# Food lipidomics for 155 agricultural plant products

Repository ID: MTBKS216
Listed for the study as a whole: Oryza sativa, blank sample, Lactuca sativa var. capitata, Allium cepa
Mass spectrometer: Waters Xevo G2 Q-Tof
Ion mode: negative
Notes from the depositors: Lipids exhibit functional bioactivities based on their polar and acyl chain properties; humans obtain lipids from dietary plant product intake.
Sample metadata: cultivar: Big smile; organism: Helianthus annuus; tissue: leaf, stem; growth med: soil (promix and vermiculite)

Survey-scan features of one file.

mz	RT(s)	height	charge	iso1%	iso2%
1036.8000	410	2.0e2	-	-	-
842.5813	410	1.9e2	-	-	-
182.8376	410	1.8e2	-	-	-
1060.8146	410	2.1e2	-	-	-
692.4305	410	1.6e2	-	-	-
914.6928	410	3.5e2	-	-	-
320.7125	411	2.1e2	-	-	-
1035.8017	411	4.3e2	-	-	-
643.5704	411	3.8e2	-	-	-
868.6089	411	2.3e2	-	-	-
110.0377	411	2.0e2	-	-	-
1441.9174	411	1.8e2	-	-	-
157.9314	411	2.3e2	-	-	-
1419.9271	411	2.0e2	-	-	-
939.5434	411	2.0e2	-	-	-
142.8820	411	3.0e2	-	-	-
547.4933	412	1.7e2	-	-	-
696.4614	412	5.6e2	-	-	-
673.4684	412	4.1e2	-	-	-
769.4447	412	2.6e2	-	-	-
1059.8029	412	2.6e2	-	-	-
870.6139	412	7.3e2	-	-	-
693.4549	412	7.2e2	-	-	-
868.5962	412	3.9e2	-	-	-
938.5423	412	3.5e2	-	-	-
546.4993	412	2.9e2	-	-	-
872.6231	412	1.6e2	-	-	-
560.5162	412	5.0e2	-	-	-
758.4536	412	2.2e2	-	-	-
130.0436	413	1.7e2	-	-	-
672.4636	413	6.6e2	-	-	-
121.0381	413	2.3e2	-	-	-
138.0176	413	1.7e2	-	-	-
697.4767	413	5.9e2	-	-	-
1034.8113	413	3.2e2	-	-	-
159.9757	413	2.4e2	-	-	-
162.8926	413	1.6e2	-	-	-
197.8087	413	3.4e2	-	-	-
367.3208	413	3.1e2	-	-	-
756.4525	413	2.3e2	-	-	-
137.0111	413	2.2e2	-	-	-
674.4685	413	1.6e2	-	-	-
1447.9796	414	6.0e2	-	-	-
694.4593	414	3.8e2	-	-	-
868.6101	414	2.9e2	1	81	-
822.5203	414	2.0e2	-	-	-
722.4667	414	1.8e2	-	-	-
925.6236	414	1.8e2	-	-	-
767.6945	414	1.6e2	-	-	-
696.4711	414	5.8e2	-	-	-
871.6320	414	4.3e2	-	-	-
1441.9022	414	1.9e2	1	125	-
1467.9175	414	2.2e2	-	-	-
802.5508	414	2.0e2	-	-	-
1543.9292	415	2.6e2	-	-	-
766.6985	415	2.4e2	-	-	-
187.9426	415	2.9e2	-	-	-
144.8801	415	2.9e2	-	-	-
699.4973	415	1.9e2	-	-	-
669.4585	415	6.6e2	-	-	-
197.8114	415	3.6e2	-	-	-
1420.9334	415	3.3e2	-	-	-
870.6133	416	5.0e2	-	-	-
123.0548	416	2.2e2	-	-	-
1442.9381	416	1.9e2	-	-	-
870.6249	416	7.3e2	-	-	-
691.4386	416	3.3e2	-	-	-
951.5226	416	1.7e2	-	-	-
1467.9474	416	1.5e2	-	-	-
692.4391	416	2.5e2	-	-	-
517.4596	416	2.0e2	-	-	-
694.4524	416	3.7e2	-	-	-
322.7105	416	2.1e2	-	-	-
1060.8024	416	1.6e2	-	-	-
696.4591	417	5.2e2	-	-	-
938.5369	417	2.8e2	-	-	-
674.4820	417	1.8e2	-	-	-
1443.9303	418	7.2e2	-	-	-
563.5044	418	2.8e2	-	-	-
670.4461	418	2.6e2	-	-	-
194.9301	418	1.8e2	-	-	-
691.4289	418	4.4e2	-	-	-
322.7157	418	2.8e2	-	-	-
124.0489	418	1.7e2	-	-	-
148.0528	418	3.5e2	-	-	-
159.9757	418	2.3e2	-	-	-
868.6067	418	2.3e2	-	-	-
803.5573	418	2.7e2	1	49	-
952.5070	418	2.1e2	-	-	-
669.4597	419	6.8e2	-	-	-
1447.9473	419	6.4e2	1	70	-
1422.9182	419	1.8e2	-	-	-
696.4676	419	6.6e2	-	-	-
871.6202	419	4.9e2	-	-	-
545.5003	419	5.1e2	-	-	-
734.4557	419	2.4e2	-	-	-
1545.9047	419	2.2e2	-	-	-
937.5298	420	4.5e2	1	90	-
767.4185	420	2.6e2	-	-	-
758.4531	420	1.9e2	-	-	-
